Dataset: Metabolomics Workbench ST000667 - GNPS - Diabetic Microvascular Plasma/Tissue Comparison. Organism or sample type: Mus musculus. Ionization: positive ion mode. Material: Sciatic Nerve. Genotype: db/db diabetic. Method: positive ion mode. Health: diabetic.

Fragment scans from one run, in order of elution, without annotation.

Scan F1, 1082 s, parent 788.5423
788.5382 (I=52) 603.5320 (I=100) 339.2875 (I=3) 265.2502 (I=1) 184.0727 (I=7)

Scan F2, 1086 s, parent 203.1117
203.1105 (I=17) 188.1310 (I=3) 186.1197 (I=4) 184.9817 (I=4) 173.1078 (I=9) 161.9675 (I=9) 161.0928 (I=3) 161.0657 (I=29) 161.0354 (I=4) 147.1163 (I=4)
144.0588 (I=2) 144.0176 (I=2) 143.0551 (I=49) 143.0191 (I=17) 142.0413 (I=7) 130.9624 (I=2) 128.9525 (I=3) 125.0275 (I=2) 124.9902 (I=3) 119.0191 (I=21)
111.0049 (I=7) 102.9543 (I=4) 102.0125 (I=7) 101.0091 (I=100) 98.9784 (I=2) 83.9992 (I=3) 82.9990 (I=68) 61.9327 (I=2)

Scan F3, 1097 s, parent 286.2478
286.2468 (I=39) 269.2438 (I=6) 269.2112 (I=17) 269.1779 (I=2) 251.2014 (I=20) 251.1312 (I=3) 233.1919 (I=5) 199.0194 (I=1) 184.9961 (I=3) 165.0035 (I=3)
157.0159 (I=1) 139.0073 (I=1) 138.9653 (I=2) 124.9855 (I=1) 96.9570 (I=2) 87.0442 (I=1) 83.0854 (I=2) 81.0747 (I=2) 59.0633 (I=100) 57.0746 (I=1)

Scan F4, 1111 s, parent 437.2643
437.2610 (I=12) 394.9717 (I=1) 377.0416 (I=8) 377.0075 (I=1) 376.9872 (I=6) 376.9350 (I=1) 376.9016 (I=3) 335.0308 (I=2) 334.9951 (I=4) 332.9253 (I=12)
317.0189 (I=3) 316.9848 (I=17) 316.9001 (I=3) 314.9863 (I=4) 292.9804 (I=2) 290.9176 (I=2) 274.9744 (I=33) 272.9106 (I=4) 268.8920 (I=5) 256.9639 (I=100)
214.9553 (I=6) 88.0230 (I=1) 59.0630 (I=7)

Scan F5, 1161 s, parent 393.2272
393.2213 (I=31) 376.2592 (I=100) 374.9392 (I=31) 350.9113 (I=7) 333.1387 (I=17) 332.9691 (I=17) 332.9258 (I=7) 314.9862 (I=7) 293.1836 (I=9) 290.9567 (I=22)
279.1591 (I=10) 275.1899 (I=8) 274.9301 (I=10) 272.9427 (I=21) 272.9080 (I=9) 271.9368 (I=17) 270.9610 (I=10) 244.9295 (I=7) 234.9612 (I=9) 231.9231 (I=15)
228.9585 (I=11) 216.9471 (I=17) 214.9476 (I=7) 195.0354 (I=12) 167.0342 (I=10) 149.0232 (I=46) 128.9542 (I=7) 98.9768 (I=8)
